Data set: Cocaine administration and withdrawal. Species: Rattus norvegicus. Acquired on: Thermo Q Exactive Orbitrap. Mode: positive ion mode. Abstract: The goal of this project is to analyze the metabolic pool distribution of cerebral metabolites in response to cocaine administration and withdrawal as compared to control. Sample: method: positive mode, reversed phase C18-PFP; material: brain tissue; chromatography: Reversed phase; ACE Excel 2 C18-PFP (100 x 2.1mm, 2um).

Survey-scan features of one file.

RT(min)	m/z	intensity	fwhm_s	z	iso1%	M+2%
3.06	639.7	7.1e4	2	1	18	-
3.06	958.8	5.6e4	3	-	-	-
3.06	274.2	4.1e4	3	1	30	-
3.06	776.2	3.7e4	4	-	-	-
3.06	869.8	2.6e4	5	-	-	-
3.07	770.4	1.2e5	1	-	-	-
3.07	780.7	3.9e4	5	-	-	-
3.07	278.2	3.1e4	3	-	-	-
3.07	780.0	2.8e4	2	-	-	-
3.07	512.3	2.7e4	2	-	-	-
3.07	772.7	2.6e4	4	-	-	-
3.07	785.0	2.5e4	3	-	-	-
3.07	592.5	5.2e4	4	-	-	-
3.07	550.3	3.6e4	2	-	-	-
3.07	846.3	2.4e4	4	-	-	-
3.07	651.8	2.4e4	5	-	-	-
3.07	579.3	2.4e4	3	-	-	-
3.07	326.3	2.4e4	2	-	-	-
3.08	811.5	1.0e5	2	-	-	-
3.08	578.7	1.0e5	2	1	13	-
3.08	649.5	5.1e4	3	-	-	-
3.08	784.0	3.0e4	6	-	-	-
3.08	332.2	2.7e4	3	-	-	-
3.08	776.7	2.6e4	4	-	-	-
3.08	411.5	2.5e4	3	-	-	-
3.08	773.3	2.4e4	3	-	-	-
3.09	591.6	6.4e4	4	-	-	-
3.09	788.4	6.1e4	3	-	-	-
3.09	459.3	5.0e4	1	-	-	-
3.09	481.4	4.2e4	2	-	-	-
3.09	585.7	3.4e4	5	-	-	-
3.09	588.9	3.2e4	4	-	-	-
3.09	821.5	2.9e4	3	-	-	-
3.09	264.2	2.4e4	3	-	-	-
3.10	348.2	4.9e4	2	-	-	-
3.10	931.2	4.9e4	3	-	-	-
3.10	735.9	3.8e4	4	-	-	-
3.10	578.2	3.5e4	2	-	-	-
3.10	232.2	3.0e4	3	-	-	-
3.10	866.8	2.9e4	3	-	-	-
3.10	626.4	2.4e4	5	-	-	-
3.10	775.1	6.5e4	4	-	-	-
3.10	872.6	4.4e4	2	-	-	-
3.10	609.3	4.0e4	4	-	-	-
3.10	352.3	3.7e4	3	-	-	-
3.10	873.1	2.5e4	11	-	-	-
3.11	651.0	6.4e4	3	-	-	-
3.11	774.7	5.2e4	4	1	68	-
3.11	165.0	4.7e4	31	-	-	-
3.11	702.5	2.4e4	6	-	-	-
3.12	172.2	5.4e4	4	-	-	-
3.12	761.8	4.9e4	3	1	54	-
3.12	761.0	4.0e4	3	-	-	-
3.12	932.0	2.7e4	5	-	-	-
3.12	867.7	1.1e5	2	-	-	-
3.13	867.3	7.6e4	3	-	-	-
3.13	822.6	4.4e4	3	-	-	-
3.13	723.1	4.2e4	4	-	-	-
3.13	920.2	3.7e4	3	-	-	-
3.13	298.1	2.5e4	4	-	-	-
3.14	380.1	7.3e4	2	1	21	-
3.14	404.9	6.4e4	2	-	-	-
3.14	636.6	5.4e4	3	1	46	-
3.14	567.7	5.0e4	2	-	-	-
3.14	283.3	4.3e4	2	-	-	-
3.14	823.0	3.0e4	3	1	61	-
3.14	560.2	2.7e4	2	-	-	-
3.14	138.3	1.1e5	2	-	-	-
3.14	156.1	8.6e4	2	-	-	-
3.14	881.9	6.4e4	2	-	-	-
3.14	533.0	6.3e4	2	1	44	-
3.14	348.2	5.5e4	2	-	-	-
3.14	499.5	4.6e4	2	-	-	-
3.14	450.6	3.8e4	3	-	-	-
3.14	482.9	3.8e4	2	-	-	-
3.14	277.1	3.5e4	2	-	-	-
3.14	275.9	3.5e4	2	-	-	-
3.14	861.4	3.4e4	2	1	38	-
3.14	354.9	3.3e4	1	-	-	-
3.14	397.5	2.9e4	2	-	-	-
3.14	890.0	2.9e4	2	-	-	-
3.14	282.8	2.7e4	4	-	-	-
3.14	325.1	2.7e4	3	-	-	-
3.14	297.1	2.6e4	5	-	-	-
3.14	302.1	2.5e4	6	-	-	-
3.14	732.4	2.5e4	3	-	-	-
3.15	757.8	5.0e4	2	-	-	-
3.15	155.1	4.8e4	31	-	-	-
3.15	564.8	4.2e4	4	-	-	-
3.15	347.4	2.8e4	3	-	-	-
3.15	836.4	2.6e4	5	-	-	-
3.15	753.0	2.4e4	4	1	75	-
3.15	816.0	2.4e4	3	-	-	-
3.16	568.8	9.3e4	2	-	-	-
3.16	346.2	3.4e4	2	-	-	-
3.16	226.2	3.1e4	2	-	-	-
3.16	304.1	2.9e4	3	-	-	-
3.16	293.2	9.9e4	2	1	25	-
3.16	564.1	6.0e4	3	-	-	-
3.16	188.1	3.8e4	12	-	-	-
3.16	506.3	3.3e4	3	-	-	-
3.16	246.1	2.5e4	9	-	-	-
3.16	716.4	2.5e4	3	-	-	-
3.17	695.7	3.9e4	4	-	-	-
3.17	894.8	3.0e4	3	-	-	-
3.17	596.9	2.6e4	4	-	-	-
3.18	594.2	4.1e4	3	1	51	-
3.18	442.2	3.3e4	3	1	46	-
3.18	307.3	3.1e4	3	-	-	-
3.18	623.2	3.1e4	3	-	-	-
3.18	694.8	3.9e4	4	-	-	-
3.19	981.8	9.7e4	3	-	-	-
3.19	769.3	5.5e4	2	-	-	-
3.19	228.1	4.2e4	4	-	-	-
3.19	666.6	3.5e4	3	-	-	-
3.19	176.1	3.4e4	11	-	-	-
3.19	319.3	2.7e4	3	-	-	-
3.19	981.1	2.5e4	3	-	-	-
3.20	359.2	4.8e4	2	-	-	-
3.20	878.5	3.3e4	3	-	-	-
3.20	360.2	2.6e4	2	-	-	-
3.20	263.1	2.4e4	3	-	-	-
3.21	119.1	5.6e4	85	-	-	-
3.21	525.4	3.7e4	2	-	-	-
3.21	721.8	6.4e4	3	1	17	-
3.21	901.8	4.4e4	3	-	-	-
3.22	863.2	1.1e5	2	1	24	26
3.22	881.2	4.8e4	3	-	-	-
3.22	378.0	3.9e4	2	-	-	-
3.22	361.2	3.6e4	2	-	-	-
3.22	697.9	3.3e4	2	1	52	-
3.23	647.7	9.4e4	3	-	-	-
3.23	771.2	5.9e4	2	-	-	-
3.23	362.2	5.5e4	3	1	26	14
3.23	616.8	4.3e4	3	1	50	-
3.23	232.1	4.2e4	4	-	-	-
3.23	236.1	4.0e4	3	-	-	-
3.23	621.4	3.2e4	2	1	57	-
3.23	816.2	2.8e4	4	-	-	-
3.23	698.1	2.4e4	4	-	-	-
3.23	114.2	1.1e5	46	-	-	-
3.23	771.0	7.0e4	3	-	-	-
3.23	250.1	4.4e4	2	-	-	-
3.23	313.1	4.1e4	3	-	-	-
3.23	80.3	3.9e4	21	-	-	-
3.23	275.1	3.7e4	6	-	-	-
3.23	174.2	3.6e4	20	-	-	-
3.23	370.3	3.5e4	3	-	-	-
3.23	159.1	3.1e4	23	-	-	-
3.23	939.2	3.0e4	1	-	-	-
3.23	626.0	2.8e4	3	-	-	-
3.24	495.2	7.3e4	2	-	-	-
3.24	898.3	5.5e4	2	-	-	-
3.24	718.9	5.4e4	3	-	-	-
3.25	496.2	5.3e4	2	1	39	-
3.25	143.2	3.1e4	46	-	-	-
3.25	747.4	2.6e4	7	-	-	-
3.25	599.2	2.5e4	5	-	-	-
3.26	607.2	4.0e4	3	1	39	-
3.26	315.2	8.5e4	2	-	-	-
3.26	638.3	4.7e4	2	1	44	-
3.26	316.2	4.4e4	2	-	-	-
3.26	550.3	3.2e4	3	-	-	-
3.26	92.5	2.6e4	4	-	-	-
3.27	334.2	4.3e4	3	-	-	-
3.27	328.2	3.3e4	4	-	-	-
3.27	873.7	2.5e4	2	-	-	-
3.28	296.2	2.4e4	3	-	-	-
3.29	194.1	6.9e4	3	-	-	-
3.29	547.0	6.8e4	3	-	-	-
3.29	177.0	5.4e4	6	-	-	-
3.29	368.2	2.8e4	1	-	-	-
3.29	192.1	1.1e5	2	1	18	-
3.30	248.0	9.7e4	2	1	24	-
3.30	569.4	3.8e4	2	1	44	-
3.30	247.3	3.5e4	3	-	-	-
3.31	606.8	2.5e4	3	-	-	-
3.32	462.4	6.9e4	2	-	-	-
3.32	463.4	4.8e4	2	1	38	-
3.32	340.1	2.9e4	5	-	-	-
3.33	442.2	2.8e4	5	-	-	-
3.34	648.3	2.8e4	3	-	-	-
3.34	333.2	2.7e4	2	-	-	-
3.34	300.9	4.9e4	2	-	-	-
3.34	707.2	3.9e4	4	-	-	-
3.35	876.3	7.2e4	2	-	-	-
3.35	173.0	6.2e4	31	-	-	-
3.35	701.3	4.8e4	2	1	65	-
3.35	682.4	3.9e4	3	-	-	-
3.35	350.2	3.4e4	3	1	38	-
3.36	214.0	1.2e5	4	-	-	-
3.36	205.0	6.3e4	22	-	-	-
3.36	707.7	6.0e4	3	-	-	-
3.36	343.1	3.6e4	3	1	35	-
3.36	594.2	3.4e4	3	1	36	-
3.36	304.1	3.3e4	2	-	-	-
3.36	356.9	3.0e4	3	-	-	-
3.36	303.1	3.0e4	2	-	-	-
3.36	683.5	2.8e4	2	-	-	-
3.37	197.1	1.1e5	4	-	-	-
3.37	280.2	4.2e4	3	-	-	-
3.37	265.2	4.5e4	2	-	-	-
3.37	859.6	3.7e4	2	1	42	-
3.37	645.2	3.7e4	2	-	-	-
3.37	378.1	2.9e4	2	-	-	-
3.37	733.9	2.5e4	3	-	-	-
3.38	175.0	3.7e4	20	-	-	-
3.38	795.1	3.5e4	3	-	-	-
3.39	377.3	4.3e4	2	-	-	-
3.39	591.3	3.5e4	3	1	34	28
3.39	613.5	3.3e4	3	1	46	-
3.39	647.6	3.2e4	2	-	-	-
3.39	954.0	2.5e4	2	-	-	-
3.39	939.7	4.9e4	2	-	-	-
3.39	996.4	2.7e4	4	-	-	-
3.40	939.1	5.8e4	2	-	-	-
3.40	747.8	3.6e4	2	-	-	-
3.41	184.2	1.1e5	2	-	-	-
3.41	292.2	5.2e4	2	-	-	-
3.41	791.1	3.4e4	4	-	-	-
3.41	331.1	2.8e4	3	-	-	-
3.42	244.1	6.8e4	2	-	-	-
3.42	355.1	3.6e4	2	-	-	-
3.42	206.1	3.1e4	19	-	-	-
3.42	953.6	2.9e4	4	-	-	-
3.42	676.2	7.1e4	2	-	-	-
3.42	372.3	5.6e4	3	-	-	-
3.42	828.5	4.5e4	3	-	-	-
3.42	206.9	3.7e4	20	-	-	-
3.42	346.1	3.1e4	2	-	-	-
3.42	817.6	2.6e4	3	-	-	-
3.42	952.8	2.5e4	5	-	-	-
3.43	469.1	5.9e4	2	-	-	-
3.43	854.3	2.9e4	2	-	-	-
3.43	278.1	2.9e4	4	-	-	-
3.44	264.0	8.3e4	2	-	-	-
3.44	725.6	6.5e4	4	1	34	-
3.44	645.4	2.9e4	6	-	-	-
3.44	128.2	2.5e4	22	-	-	-
3.45	187.0	7.3e4	32	-	-	-
3.45	697.2	6.2e4	3	-	-	-
3.45	263.3	3.0e4	2	-	-	-
3.45	622.0	2.7e4	5	1	45	-
3.45	804.6	3.5e4	4	-	-	-
3.45	328.3	2.5e4	5	-	-	-
3.45	638.4	2.4e4	3	-	-	-
3.46	870.3	7.5e4	2	1	58	-
3.46	258.1	3.5e4	4	-	-	-
3.47	338.1	4.0e4	3	-	-	-
3.47	208.0	3.7e4	5	-	-	-
3.47	835.5	2.8e4	5	-	-	-
3.47	746.4	2.7e4	5	1	65	-
3.47	95.3	6.1e4	5	-	-	-
3.47	337.6	5.3e4	2	-	-	-
3.47	326.8	4.2e4	2	-	-	-
3.47	318.2	3.5e4	4	-	-	-
3.47	985.9	3.3e4	3	-	-	-
3.47	708.5	2.9e4	4	-	-	-
3.48	657.5	4.2e4	2	-	-	-
3.48	986.5	3.4e4	4	-	-	-
3.48	329.2	3.1e4	7	-	-	-
3.49	850.0	1.1e5	2	-	-	-
3.49	424.2	7.4e4	3	-	-	-
3.49	447.0	6.9e4	3	-	-	-
3.49	240.1	4.7e4	3	-	-	-
3.49	769.2	3.7e4	3	-	-	-
3.49	884.2	3.6e4	3	1	57	-
3.49	745.7	2.9e4	3	-	-	-
3.49	396.3	2.8e4	3	-	-	-
3.49	428.2	2.8e4	3	-	-	-
3.49	841.0	2.8e4	3	-	-	-
3.49	732.1	2.5e4	2	-	-	-
3.49	458.0	2.5e4	2	-	-	-
3.49	886.8	2.4e4	4	-	-	-
3.49	448.8	1.1e5	3	-	-	-
3.49	603.8	8.9e4	3	-	-	-
3.49	737.6	8.4e4	3	-	-	-
3.49	376.3	8.0e4	3	-	-	-
3.49	604.9	7.8e4	3	-	-	-
3.49	384.9	6.6e4	3	1	23	-
3.49	425.2	6.5e4	3	-	-	-
3.49	605.8	6.5e4	3	-	-	-
3.49	423.2	6.1e4	3	-	-	-
3.49	607.9	5.6e4	3	-	-	-
3.49	313.1	5.3e4	3	-	-	-
3.49	579.1	4.9e4	3	-	-	-
3.49	312.0	4.5e4	3	-	-	-
3.49	791.5	3.6e4	3	-	-	-
3.49	760.1	3.6e4	4	-	-	-
3.49	426.2	3.5e4	3	-	-	-
3.49	717.3	3.4e4	3	-	-	-
3.49	776.7	3.3e4	2	-	-	-
3.49	417.2	3.0e4	3	-	-	-
3.49	980.0	2.8e4	3	-	-	-
3.49	694.2	2.6e4	2	-	-	-
3.50	359.2	1.0e5	2	-	-	-
3.50	314.9	9.7e4	3	-	-	-
3.50	136.2	9.6e4	3	-	-	-
3.50	330.9	8.5e4	2	-	-	-
3.50	448.0	8.3e4	3	-	-	-
3.50	602.9	8.2e4	2	-	-	-
3.50	606.9	5.8e4	3	-	-	-
3.50	767.8	5.4e4	4	1	38	-
3.50	415.2	5.0e4	3	-	-	-
3.50	316.0	4.6e4	4	-	-	-
3.50	314.1	4.4e4	4	-	-	-
3.50	331.9	4.2e4	2	-	-	-
3.50	749.2	4.2e4	3	1	42	-
3.50	133.2	4.0e4	12	-	-	-
3.50	618.2	3.8e4	2	-	-	-
3.50	785.1	3.7e4	2	-	-	-
3.50	580.1	3.4e4	3	1	41	-
3.50	270.1	3.3e4	3	-	-	-
3.50	743.1	3.3e4	3	1	65	-
3.50	298.1	3.2e4	4	-	-	-
3.50	469.0	3.2e4	2	-	-	-
3.50	752.1	3.2e4	3	-	-	-
3.50	241.0	3.1e4	3	-	-	-
3.50	792.3	3.1e4	2	-	-	-
3.50	803.0	2.7e4	3	-	-	-
3.50	317.1	2.6e4	4	-	-	-
3.50	760.8	2.5e4	2	-	-	-
3.51	179.3	1.2e5	2	-	-	-
3.51	382.1	1.1e5	2	-	-	-
3.51	250.1	1.1e5	2	1	26	-
3.51	445.9	1.0e5	3	-	-	-
3.51	202.1	9.0e4	2	-	-	-
3.51	602.0	8.6e4	2	-	-	-
3.51	593.0	8.2e4	2	-	-	-
3.51	134.3	7.1e4	2	-	-	-
3.51	436.8	4.4e4	3	-	-	-
3.51	297.3	4.4e4	2	-	-	-
3.51	215.1	4.2e4	4	-	-	-
3.51	610.8	3.5e4	2	1	41	-
3.51	427.2	3.0e4	4	-	-	-
3.51	320.4	3.0e4	4	-	-	-
3.51	468.1	3.0e4	5	-	-	-
3.51	434.8	2.7e4	3	-	-	-
3.51	882.9	2.6e4	3	-	-	-
3.52	445.1	6.0e4	3	-	-	-
3.52	330.1	5.9e4	6	-	-	-
3.52	289.1	3.1e4	4	-	-	-
3.52	966.5	3.1e4	4	-	-	-
3.52	961.3	2.5e4	4	-	-	-
3.52	729.3	2.4e4	4	-	-	-
3.52	329.8	3.4e4	4	-	-	-
3.52	308.9	2.4e4	4	-	-	-
3.53	214.0	8.4e4	3	-	-	-
3.53	834.7	6.6e4	3	-	-	-
3.53	670.6	6.2e4	2	-	-	-
3.53	117.2	4.6e4	5	-	-	-
3.53	719.4	4.0e4	4	-	-	-
3.53	710.4	3.6e4	3	-	-	-
3.54	626.2	1.1e5	2	1	32	-
3.54	260.1	7.7e4	2	-	-	-
3.54	834.2	5.8e4	2	-	-	-
3.54	140.2	4.3e4	2	-	-	-
3.54	718.6	3.8e4	2	-	-	-
3.54	348.8	9.3e4	2	1	31	-
3.54	810.1	5.2e4	2	-	-	-
3.54	188.0	3.6e4	13	-	-	-
3.54	801.7	3.4e4	2	1	57	-
3.54	194.3	3.3e4	3	-	-	-
3.54	474.3	2.6e4	4	-	-	-
3.55	696.4	1.1e5	2	1	32	-
3.55	666.7	8.0e4	2	-	-	-
3.55	340.3	4.8e4	2	-	-	-
3.55	888.6	4.6e4	2	-	-	-
3.55	366.3	3.5e4	2	-	-	-
3.56	390.3	1.1e5	2	1	31	-
3.56	876.9	4.9e4	3	1	29	-
3.56	610.3	4.5e4	2	-	-	-
3.56	416.2	6.6e4	2	-	-	-
3.56	218.0	6.1e4	5	-	-	-
3.56	95.2	6.0e4	2	-	-	-
3.56	399.3	4.6e4	2	-	-	-
3.56	712.2	3.8e4	3	-	-	-
3.56	619.2	2.9e4	3	-	-	-
3.56	762.0	2.8e4	2	-	-	-
3.56	388.3	2.8e4	2	-	-	-
3.56	125.2	2.8e4	64	-	-	-
3.57	824.6	4.3e4	4	-	-	-
3.57	224.1	3.7e4	12	-	-	-
3.57	226.0	3.3e4	3	-	-	-
3.57	223.2	3.2e4	14	-	-	-
3.57	314.3	3.2e4	3	-	-	-
3.57	496.3	2.8e4	6	-	-	-
3.58	995.0	1.2e5	2	1	20	-
3.58	208.1	5.9e4	3	-	-	-
3.58	287.2	3.3e4	3	-	-	-
3.58	886.0	2.5e4	4	-	-	-
3.58	621.2	2.9e4	3	1	61	-
3.58	468.2	2.7e4	3	1	49	-
3.59	343.2	1.2e5	2	-	-	-
3.59	344.2	4.8e4	2	1	37	-
3.59	372.2	4.0e4	3	-	-	-
3.59	805.0	3.5e4	2	-	-	-
3.59	346.3	3.3e4	3	-	-	-
3.59	347.3	2.8e4	3	-	-	-
3.60	306.1	9.6e4	2	1	23	-
